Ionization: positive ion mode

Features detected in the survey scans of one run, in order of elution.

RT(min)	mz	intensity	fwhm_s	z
3.86	697.053	6.7e1	3	-
3.86	398.110	6.0e1	3	-
3.86	413.091	3.6e1	4	-
3.86	176.070	3.4e1	4	-
3.87	269.057	1.2e2	4	-
3.87	185.071	6.3e1	4	-
3.87	186.076	5.0e1	4	-
3.87	382.837	3.8e1	9	-
3.88	540.996	5.9e1	7	-
3.89	223.055	3.8e1	5	-
3.90	207.065	8.4e1	4	-
3.91	178.990	5.4e1	22	-
3.91	142.990	4.6e1	2	-
3.92	149.025	4.2e1	27	-
3.92	741.216	4.0e1	4	-
3.92	116.963	3.5e1	4	-
3.93	291.174	1.1e2	3	-
3.94	281.051	3.4e1	10	-
3.95	489.123	1.1e2	3	-
3.95	409.181	9.5e1	4	-
3.95	176.968	8.3e1	3	-
3.95	443.120	4.8e1	3	-
3.95	491.123	3.8e1	3	-
3.95	441.110	3.5e1	3	-
3.96	189.126	5.4e1	4	-
3.98	100.958	3.8e1	17	-
3.99	142.990	4.8e1	5	-
4.02	186.969	1.3e2	4	-
4.02	140.952	9.3e1	63	-
4.03	140.993	1.0e2	32	-
4.03	139.988	8.1e1	12	-
4.04	147.936	6.9e1	26	-
4.04	186.981	6.6e1	3	-
4.04	186.955	5.3e1	3	-
4.04	178.991	4.4e1	5	-
4.05	510.180	3.4e1	4	-
4.08	385.070	4.0e1	4	-
4.10	303.141	1.3e2	3	-
4.10	556.166	8.8e1	3	-
4.10	169.039	8.3e1	3	-
